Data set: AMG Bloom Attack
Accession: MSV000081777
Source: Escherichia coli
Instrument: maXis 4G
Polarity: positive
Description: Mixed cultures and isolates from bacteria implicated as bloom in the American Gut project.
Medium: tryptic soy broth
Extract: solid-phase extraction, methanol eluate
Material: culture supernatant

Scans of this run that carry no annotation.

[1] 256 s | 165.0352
81.0041 <88>
84.9271 <58>
91.0174 <83>
102.9276 <61>
120.0301 <113>
122.0350 <190>
123.0412 <74>
125.9354 <50>
129.9321 <113>
130.9905 <80>
133.9477 <69>
139.0318 <94>
139.0677 <96>
142.9092 <69>
147.0343 <195>
149.0499 <58>
165.0359 <999>

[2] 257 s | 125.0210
82.0195 <108>
84.9257 <112>
92.9969 <67>
102.9293 <89>
108.0021 <97>
108.9852 <86>
125.0209 <999>

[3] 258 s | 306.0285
76.8942 <78>
91.0216 <124>
103.0059 <58>
107.0104 <82>
107.9947 <62>
129.0181 <96>
137.0166 <52>
141.0087 <76>
143.0175 <156>
145.0035 <76>
154.0046 <64>
156.0177 <208>
157.0250 <382>
158.0311 <250>
159.0390 <64>
170.0294 <82>
177.0287 <50>
182.0293 <58>
183.9787 <54>
197.0094 <74>
206.8921 <72>
228.0015 <52>
245.9685 <48>
249.0646 <50>
260.0371 <48>
304.0759 <70>
304.1850 <166>
306.0287 <999>

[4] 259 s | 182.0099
85.0372 <67>
98.9425 <260>
101.9028 <43>
109.0313 <69>
113.9067 <56>
122.9546 <47>
125.0199 <80>
127.0719 <52>
130.9885 <62>
135.0018 <56>
135.0404 <90>
138.0074 <37>
140.0205 <41>
142.0106 <41>
151.0297 <41>
151.0605 <47>
153.0761 <99>
154.0771 <41>
154.9867 <60>
156.0045 <49>
156.0782 <178>
159.9879 <52>
164.0033 <103>
165.0363 <131>
168.9919 <71>
182.0099 <999>

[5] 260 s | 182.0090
104.9921 <67>
106.9224 <51>
110.0272 <99>
111.0465 <55>
127.0790 <113>
133.0229 <65>
136.0437 <60>
138.0199 <219>
138.0724 <77>
139.0335 <79>
140.0154 <55>
150.8908 <60>
151.0310 <75>
153.0781 <128>
155.0580 <159>
156.0096 <67>
156.0250 <55>
158.9815 <46>
160.9981 <70>
162.9995 <63>
164.0035 <101>
165.0246 <55>
165.9482 <51>
168.9868 <51>
170.8939 <67>
176.9454 <51>
180.0040 <72>
182.0090 <999>

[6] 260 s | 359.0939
86.0607 <68>
116.0206 <58>
129.9979 <58>
130.0150 <255>
132.0287 <96>
137.9987 <66>
143.0153 <106>
144.0259 <182>
146.0028 <354>
155.0774 <71>
159.0298 <243>
170.9293 <66>
171.0470 <81>
187.0125 <61>
187.9988 <999>
189.0010 <159>
191.9531 <68>
198.0552 <86>
205.0171 <739>
247.0155 <76>
300.0772 <71>
307.0079 <73>
313.1126 <129>
315.1201 <78>
320.9531 <104>
331.0720 <61>
343.8553 <71>
357.0700 <76>

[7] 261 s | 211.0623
84.0254 <14>
84.9364 <9>
86.0238 <11>
86.0621 <87>
87.0661 <13>
98.0206 <123>
101.9018 <12>
114.0452 <49>
137.0189 <22>
138.0735 <83>
138.9826 <10>
140.0852 <15>
141.0534 <13>
150.0587 <8>
153.0059 <9>
154.0116 <41>
154.8330 <9>
155.0933 <17>
165.0708 <10>
166.0582 <9>
180.0089 <12>
182.0668 <9>
183.0775 <70>
185.0880 <8>
189.0041 <11>
191.9625 <11>
194.9993 <10>
211.0620 <999>

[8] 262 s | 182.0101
83.0511 <75>
85.0428 <114>
94.0257 <73>
116.0253 <73>
126.9593 <83>
127.0738 <180>
131.9545 <75>
132.0260 <88>
132.9967 <62>
136.0432 <47>
138.0250 <73>
138.0785 <47>
139.0281 <65>
140.0148 <39>
141.9064 <88>
145.0186 <60>
149.0474 <101>
153.0754 <226>
154.0768 <52>
155.0565 <109>
156.0378 <107>
163.0236 <47>
164.0059 <135>
165.9831 <62>
168.9885 <156>
171.9620 <65>
179.0380 <47>
182.0107 <999>

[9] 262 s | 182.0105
84.9340 <136>
86.0625 <187>
98.9400 <85>
110.0290 <77>
110.0399 <94>
119.0403 <98>
120.0329 <204>
121.0288 <336>
123.0404 <179>
123.9928 <132>
127.0659 <94>
132.9251 <106>
137.9170 <72>
139.0085 <94>
139.0346 <136>
140.0159 <238>
141.0237 <140>
153.0781 <200>
154.0264 <111>
154.9853 <128>
155.0577 <344>
159.9167 <85>
159.9877 <123>
163.0232 <310>
164.0029 <98>
165.0056 <251>
167.0345 <119>
182.0091 <999>

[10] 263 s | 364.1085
95.0478 <71>
97.0631 <52>
118.0117 <50>
118.9991 <65>
122.9966 <75>
136.0232 <999>
146.9868 <78>
148.0186 <75>
164.9906 <283>
166.0039 <56>
182.0110 <951>
183.0245 <65>
200.8463 <56>
203.9309 <58>
217.0739 <65>
222.0129 <52>
250.0086 <54>
275.0125 <48>
296.0235 <54>
303.0154 <93>
313.0529 <56>
316.8568 <65>
316.9828 <121>
318.0152 <65>
320.9834 <63>
334.8690 <48>
338.9598 <54>
340.4226 <54>

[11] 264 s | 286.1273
81.0303 <54>
86.0616 <752>
87.0667 <51>
95.0227 <54>
95.0492 <85>
110.0410 <43>
116.0200 <36>
127.0383 <35>
132.0504 <999>
134.0599 <25>
139.0266 <54>
148.9872 <35>
149.0508 <35>
155.0835 <106>
168.0067 <43>
178.0613 <30>
184.1120 <30>
196.0277 <40>
212.0683 <33>
228.8096 <41>
240.1415 <55>
250.0204 <41>
251.0503 <33>
254.9417 <38>
254.9750 <41>
268.1273 <35>
271.0141 <51>
286.1289 <81>

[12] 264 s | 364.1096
86.0626 <70>
91.0231 <64>
136.0238 <379>
137.0265 <95>
146.9806 <68>
153.0021 <55>
164.9932 <139>
165.9792 <117>
166.9968 <79>
182.0122 <999>
183.0009 <66>
183.0139 <68>
183.1002 <51>
196.9857 <55>
207.0218 <48>
210.0063 <55>
220.0380 <57>
225.0373 <62>
244.0814 <55>
246.0014 <62>
261.9807 <53>
276.0370 <70>
288.9569 <59>
294.2664 <62>
303.0287 <46>
316.9872 <147>
319.0926 <64>
321.0146 <121>

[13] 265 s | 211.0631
83.9431 <5>
86.0626 <106>
87.0718 <5>
97.9938 <6>
98.0219 <45>
108.9840 <5>
110.0205 <12>
114.0470 <31>
115.0354 <7>
124.9428 <6>
125.0240 <5>
138.0752 <27>
146.9460 <7>
154.0152 <30>
155.0158 <5>
155.0948 <21>
156.0206 <16>
156.9194 <5>
157.9926 <6>
161.8827 <6>
166.0595 <6>
167.0979 <9>
174.0396 <5>
175.0867 <6>
183.0781 <65>
193.0620 <5>
194.0422 <5>
211.0630 <999>

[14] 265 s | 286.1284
81.0380 <42>
85.0662 <21>
86.0622 <805>
87.0655 <71>
95.0481 <53>
110.0246 <11>
132.0510 <999>
133.0531 <56>
134.0583 <10>
155.0838 <139>
156.0905 <25>
240.1411 <38>
251.0513 <11>
286.1324 <34>

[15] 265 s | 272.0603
91.0216 <20>
98.0218 <19>
125.0211 <27>
129.0226 <32>
138.9994 <25>
143.0163 <65>
144.0188 <40>
154.0060 <31>
155.0006 <30>
156.0180 <236>
157.0266 <273>
158.0088 <46>
158.0354 <255>
158.0950 <29>
168.0126 <25>
170.0310 <175>
183.0325 <37>
184.0433 <60>
193.9965 <22>
196.0201 <20>
211.0625 <60>
213.0344 <22>
226.0754 <122>
227.0750 <50>
239.0122 <19>
250.9987 <26>
257.0357 <33>
272.0594 <999>

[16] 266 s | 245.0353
81.0341 <136>
82.0350 <131>
84.9286 <136>
120.0341 <923>
122.9954 <71>
125.0232 <55>
126.0299 <86>
130.9977 <71>
133.0248 <71>
148.0180 <136>
148.9587 <141>
153.0836 <136>
153.9499 <55>
154.0213 <151>
158.9355 <101>
171.0541 <126>
174.8313 <177>
181.0318 <242>
184.8748 <146>
185.9493 <111>
201.0133 <111>
203.0034 <106>
217.0507 <187>
227.9771 <141>
243.0206 <156>
245.0327 <999>

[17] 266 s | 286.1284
81.0374 <36>
85.0668 <38>
86.0629 <563>
87.0661 <43>
95.0482 <41>
116.0244 <10>
132.0508 <999>
133.0535 <37>
137.0786 <12>
155.0831 <118>
156.0863 <20>
223.0699 <12>
240.1424 <41>
286.1283 <40>

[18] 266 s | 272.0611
80.9173 <49>
91.0167 <60>
143.0176 <132>
154.9930 <57>
155.0275 <38>
156.0226 <272>
156.9956 <45>
157.0352 <108>
158.0347 <308>
158.9333 <40>
159.0435 <55>
169.9935 <57>
170.0303 <229>
171.0358 <89>
178.0089 <42>
183.0270 <55>
184.0420 <57>
211.0717 <104>
213.0802 <51>
216.0280 <51>
226.0700 <198>
232.9797 <55>
241.0292 <60>
248.0289 <47>
256.1536 <40>
264.0063 <53>
268.9370 <43>
272.0596 <999>

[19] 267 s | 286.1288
85.0658 <90>
86.0623 <625>
87.0635 <41>
95.0472 <12>
110.0274 <39>
113.0903 <15>
132.0510 <999>
133.0530 <43>
136.0110 <11>
137.0800 <48>
139.0395 <12>
155.0827 <135>
191.9466 <12>
196.9833 <11>
209.0494 <11>
223.0690 <11>
240.1414 <90>
242.9247 <10>
244.0710 <11>
245.0317 <11>
252.8607 <13>
268.1105 <11>
268.1318 <15>
286.1313 <28>

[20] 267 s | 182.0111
83.0263 <109>
115.0094 <112>
121.0277 <49>
126.9594 <49>
129.0494 <101>
133.0217 <86>
138.0256 <157>
140.8983 <150>
142.0080 <90>
146.0063 <97>
148.9930 <109>
153.0783 <303>
155.0562 <340>
156.0026 <112>
156.0771 <105>
159.0220 <79>
163.0274 <120>
164.0181 <82>
164.9774 <109>
168.9904 <97>
170.9944 <146>
172.0093 <86>
182.0112 <999>

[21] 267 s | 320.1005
81.0429 <10>
85.0691 <18>
95.0483 <39>
103.0141 <24>
120.0342 <999>
121.0364 <63>
130.9991 <14>
149.0014 <15>
155.0846 <39>
166.0224 <899>
167.0049 <11>
167.0270 <100>
168.0257 <10>
274.1136 <18>
318.0279 <10>

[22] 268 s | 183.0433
86.0675 <236>
96.0441 <160>
110.0268 <122>
114.9126 <145>
121.0280 <160>
125.0827 <130>
126.9664 <130>
127.0671 <145>
133.0356 <374>
135.0395 <130>
138.0046 <153>
140.0169 <320>
140.0525 <130>
140.8988 <229>
141.8925 <130>
143.9032 <412>
148.0359 <191>
149.0403 <160>
154.9296 <229>
155.0590 <290>
155.0961 <191>
156.0610 <168>
159.0039 <206>
159.9066 <229>
164.0106 <198>
165.0112 <267>
170.9796 <183>
183.0438 <999>

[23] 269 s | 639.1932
120.0342 <806>
121.0367 <60>
166.0228 <999>
167.0262 <126>
196.0408 <51>
214.8932 <44>
229.0642 <55>
230.0265 <80>
261.0245 <52>
270.9940 <65>
272.0507 <44>
274.1110 <79>
314.0572 <47>
320.1018 <909>
321.1052 <281>
332.0624 <54>
364.0511 <57>
367.0246 <60>
380.0354 <45>
419.3402 <44>
419.3867 <47>
457.0556 <47>
479.0573 <47>
479.5774 <51>
494.9890 <52>
508.1645 <44>
594.9803 <55>
610.9365 <47>

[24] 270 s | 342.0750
109.0305 <105>
111.0413 <131>
118.0419 <116>
122.0114 <98>
141.0760 <75>
156.0205 <135>
170.9415 <150>
186.0632 <86>
188.0011 <86>
197.0668 <131>
198.9526 <94>
199.9761 <83>
212.0617 <150>
212.9151 <109>
219.0100 <79>
222.9915 <79>
231.0678 <116>
236.9593 <75>
241.0521 <135>
258.0471 <195>
259.0695 <90>
268.0634 <75>
284.9760 <83>
299.9787 <75>
312.9406 <71>
316.9918 <79>
330.0596 <109>
342.0744 <999>

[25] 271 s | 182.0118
85.0440 <73>
86.0687 <116>
91.0176 <62>
97.0369 <77>
102.9101 <85>
116.9252 <81>
126.9648 <85>
133.0244 <104>
136.1228 <73>
141.8954 <46>
146.0045 <96>
153.0513 <166>
153.0801 <216>
155.0592 <81>
156.0632 <100>
156.0808 <116>
159.9661 <131>
163.0291 <100>
164.0022 <81>
165.0037 <81>
165.0298 <177>
168.9900 <212>
169.9947 <108>
177.0084 <66>
182.0110 <999>

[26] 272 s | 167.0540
84.9210 <177>
84.9304 <211>
96.0451 <122>
102.9320 <105>
120.0342 <270>
121.0386 <93>
121.9482 <101>
122.0447 <51>
123.0361 <148>
124.0411 <160>
125.0240 <190>
125.9353 <228>
131.9968 <131>
132.9888 <139>
137.0596 <190>
137.0833 <126>
139.0599 <76>
143.9257 <110>
143.9419 <84>
151.0601 <152>
161.0104 <135>
167.0567 <999>

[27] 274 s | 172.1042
84.0492 <80>
86.0632 <48>
91.0163 <83>
97.0229 <45>
110.9324 <45>
113.8987 <56>
114.0566 <93>
126.0411 <72>
130.9949 <67>
147.9653 <83>
148.9044 <85>
148.9235 <80>
148.9584 <80>
149.8891 <53>
149.9566 <125>
152.0786 <32>
153.9594 <67>
156.0376 <75>
159.0058 <67>
161.0331 <64>
167.0409 <61>
168.9949 <56>
169.8941 <45>
172.1053 <999>

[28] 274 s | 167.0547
84.9282 <129>
102.9253 <71>
120.0320 <93>
121.0356 <93>
125.0237 <64>
125.9397 <61>
127.0350 <97>
135.0340 <68>
138.0162 <61>
139.0704 <332>
140.0757 <90>
141.0511 <58>
142.9880 <116>
143.9404 <61>
152.0006 <116>
167.0553 <999>

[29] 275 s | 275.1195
83.0526 <89>
85.0675 <263>
86.0719 <83>
95.0478 <251>
97.0647 <86>
99.0490 <121>
106.0265 <74>
106.0474 <121>
109.0610 <299>
113.0868 <95>
120.0385 <86>
125.0386 <83>
131.0178 <115>
165.1001 <109>
166.9616 <56>
180.0127 <77>
181.9997 <65>
183.1056 <999>
184.1107 <56>
204.0311 <89>
205.8434 <62>
226.9622 <56>
232.1008 <83>
234.0427 <62>
252.0280 <80>
257.1136 <538>
259.0190 <68>
268.9791 <62>

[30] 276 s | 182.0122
84.0123 <81>
95.0510 <66>
98.9448 <66>
107.0477 <63>
110.0134 <55>
111.0491 <52>
112.0333 <58>
119.9166 <55>
121.0291 <69>
122.9920 <72>
123.0381 <81>
124.9970 <81>
125.0656 <98>
127.0774 <124>
133.0280 <112>
136.0637 <98>
136.9775 <69>
138.0154 <89>
140.0178 <170>
153.0824 <227>
155.0605 <236>
156.0553 <81>
157.9200 <75>
159.9054 <55>
160.8515 <75>
163.0805 <81>
164.0107 <311>
182.0118 <999>

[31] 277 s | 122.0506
105.0294 <999>
122.0515 <156>

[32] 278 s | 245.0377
109.0602 <86>
120.0336 <335>
129.0407 <52>
138.9814 <124>
152.9855 <111>
154.0175 <415>
154.9275 <69>
154.9521 <93>
163.0654 <55>
166.9645 <90>
180.8369 <90>
181.0373 <100>
209.1158 <93>
210.9718 <66>
217.0513 <360>
220.8271 <93>
221.0679 <131>
234.0225 <83>
245.0350 <999>

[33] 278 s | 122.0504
79.0240 <89>
87.9933 <137>
103.0133 <57>
105.0304 <999>
105.0628 <35>
106.0341 <89>
122.0509 <428>

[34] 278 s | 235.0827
115.0389 <77>
118.0090 <77>
145.0119 <41>
153.0124 <59>
169.0744 <71>
175.0089 <50>
179.0187 <130>
180.0381 <65>
185.8600 <59>
190.0266 <68>
191.9112 <38>
192.0186 <41>
192.9865 <59>
210.9631 <77>
213.0039 <53>
213.8439 <88>
216.9708 <71>
219.1317 <56>
223.9542 <65>
226.9532 <88>
235.0834 <999>

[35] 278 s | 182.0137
81.0386 <45>
83.0485 <41>
84.0504 <45>
86.0650 <49>
106.0076 <55>
108.0307 <53>
110.0340 <38>
110.0553 <53>
111.0108 <43>
111.0372 <38>
116.0143 <55>
123.0423 <70>
133.0267 <98>
138.0042 <83>
147.9319 <70>
151.9747 <40>
152.0385 <49>
153.0815 <352>
154.0776 <51>
155.0629 <152>
157.0837 <45>
163.0048 <55>
163.0828 <47>
163.9886 <43>
169.0062 <66>
177.9114 <43>
178.0033 <66>
182.0146 <999>

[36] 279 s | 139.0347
83.9368 <41>
96.0308 <51>
109.0345 <176>
121.0312 <369>
122.9180 <38>
139.0351 <999>

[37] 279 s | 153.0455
97.9556 <49>
109.0336 <62>
118.9913 <49>
120.9147 <36>
122.0371 <81>
123.0450 <382>
134.1161 <38>
134.1563 <30>
135.0434 <316>
149.9771 <55>
153.0454 <999>

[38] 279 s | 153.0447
86.0640 <56>
92.8684 <64>
96.0070 <73>
109.0102 <53>
109.0331 <53>
110.0201 <81>
119.9254 <67>
122.0426 <112>
123.0451 <252>
124.0461 <162>
135.0400 <333>
136.0389 <98>
153.0448 <999>

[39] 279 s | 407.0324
99.0062 <37>
111.0077 <38>
150.9818 <32>
155.9490 <28>
156.0067 <29>
180.0280 <37>
181.9108 <45>
188.0432 <25>
197.0551 <111>
197.9948 <37>
211.0697 <55>
212.9875 <33>
230.9805 <28>
240.0398 <30>
248.8738 <36>
258.0170 <37>
285.0174 <41>
296.9600 <41>
300.9803 <42>
332.9348 <26>
365.1240 <30>
374.0822 <34>
374.3910 <28>
384.8520 <28>
399.0255 <33>
402.8730 <26>
404.4756 <34>
407.0319 <999>

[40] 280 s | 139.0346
76.0200 <19>
97.9524 <15>
109.0341 <71>
110.0169 <28>
120.0065 <26>
121.0068 <22>
121.0302 <286>
121.1606 <18>
139.0350 <999>

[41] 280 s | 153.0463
107.0187 <60>
121.0248 <86>
122.0428 <72>
123.0478 <295>
124.0490 <41>
125.0382 <50>
127.0181 <46>
135.0391 <137>
136.0392 <48>
136.9596 <77>
153.0463 <999>

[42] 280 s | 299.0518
83.0486 <73>
87.0074 <77>
90.0178 <47>
114.0073 <111>
123.0730 <107>
124.0707 <120>
148.9071 <51>
148.9315 <94>
148.9570 <115>
149.9721 <128>
167.0551 <90>
168.0704 <98>
187.0858 <90>
197.0522 <107>
202.8784 <73>
223.0009 <77>
239.1541 <85>
246.8944 <120>
247.0354 <60>
257.1559 <94>
260.9774 <81>
266.0779 <94>
277.9504 <162>
288.9830 <60>
297.0761 <64>
297.1848 <137>
299.0515 <999>

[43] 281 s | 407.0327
82.9160 <96>
86.0657 <96>
129.0532 <146>
153.0386 <88>
169.0137 <109>
177.0301 <100>
188.0001 <109>
195.0386 <92>
196.8295 <100>
197.0488 <96>
198.0584 <121>
210.8367 <109>
211.0668 <510>
230.8259 <88>
234.9270 <113>
240.0462 <113>
258.7594 <146>
261.0127 <130>
264.9120 <79>
268.9128 <84>
285.1606 <155>
288.9594 <96>
303.0078 <105>
304.9154 <100>
315.9741 <92>
318.9770 <92>
344.7811 <105>
407.0341 <999>

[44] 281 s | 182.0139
94.0348 <62>
96.0145 <91>
96.0452 <86>
98.0647 <72>
113.9162 <59>
121.0216 <91>
125.0218 <76>
127.0769 <54>
129.0503 <76>
133.0271 <91>
138.0274 <54>
138.0437 <57>
139.0353 <123>
139.0758 <69>
140.0162 <59>
146.0077 <52>
147.0029 <54>
152.0376 <106>
153.0810 <202>
155.0620 <131>
156.0783 <175>
158.9360 <64>
159.0041 <74>
159.9946 <69>
162.9889 <52>
165.0395 <150>
168.9937 <62>
182.0133 <999>

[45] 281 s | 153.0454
86.0623 <56>
87.0196 <56>
109.0261 <74>
109.0443 <50>
113.0307 <56>
116.9797 <108>
123.0454 <323>
124.0468 <30>
125.0221 <56>
135.0412 <397>
136.0324 <82>
153.0456 <999>

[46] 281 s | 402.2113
83.0535 <32>
85.0704 <125>
109.0611 <35>
110.0301 <30>
123.0727 <31>
123.9930 <30>
126.0134 <32>
132.0264 <49>
196.0125 <31>
207.0696 <30>
208.7762 <44>
211.0634 <41>
241.0114 <41>
257.8976 <39>
283.1590 <999>
284.1266 <45>
284.1654 <83>
285.1794 <46>
302.9583 <41>
313.9869 <42>
318.9855 <75>
319.0482 <38>
329.0821 <32>
338.1418 <42>
347.8655 <44>
385.4389 <32>
393.0618 <34>
402.2081 <677>

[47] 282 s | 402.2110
84.0123 <50>
84.9270 <26>
85.0687 <21>
86.0622 <20>
95.0533 <30>
97.0712 <25>
109.0546 <40>
112.9484 <22>
121.0571 <41>
130.0023 <21>
135.0744 <27>
165.9902 <39>
171.9529 <26>
214.0535 <24>
217.9248 <25>
265.9957 <21>
271.9448 <21>
283.0965 <36>
283.1594 <825>
284.1630 <273>
315.0755 <28>
329.0655 <22>
332.8154 <23>
333.0647 <25>
358.9540 <21>
379.0006 <26>
382.1899 <22>
402.2105 <999>

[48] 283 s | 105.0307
79.0251 <107>
103.0161 <84>
105.0307 <999>

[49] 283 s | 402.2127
118.0416 <47>
121.0560 <55>
130.0151 <61>
130.0728 <49>
137.0275 <51>
137.0794 <49>
174.9795 <44>
178.0199 <55>
182.9484 <42>
187.0460 <47>
187.9524 <51>
194.0069 <44>
205.0108 <57>
211.0656 <40>
216.0546 <42>
226.9879 <44>
227.0072 <61>
272.9745 <51>
274.0209 <42>
283.1617 <999>
284.1595 <70>
292.9781 <49>
296.0480 <45>
297.7473 <59>
313.0191 <64>
368.4281 <47>
383.1007 <59>
402.2113 <876>

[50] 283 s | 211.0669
81.0768 <16>
86.0648 <131>
98.0251 <58>
99.0265 <13>
113.0297 <14>
114.0482 <71>
122.0422 <10>
125.0373 <16>
127.0571 <20>
129.1049 <10>
138.0774 <39>
143.9377 <14>
154.0168 <53>
154.0610 <14>
155.0149 <19>
155.0968 <34>
160.8668 <19>
165.9905 <19>
166.9873 <13>
167.0974 <20>
183.0979 <37>
188.9769 <12>
194.0518 <15>
211.0667 <999>

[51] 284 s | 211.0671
84.9401 <17>
86.0632 <143>
94.0279 <8>
98.0199 <27>
110.0144 <10>
110.0301 <16>
114.0480 <28>
115.0540 <21>
127.0757 <10>
135.0339 <17>
135.0683 <10>
137.0159 <9>
138.0765 <47>
153.0111 <10>
154.0186 <69>
155.0173 <10>
155.0957 <21>
161.9534 <8>
163.9448 <8>
166.9632 <11>
169.0052 <15>
173.9377 <10>
183.0808 <40>
183.1024 <11>
191.9560 <8>
193.0647 <14>
209.0541 <20>
211.0669 <999>
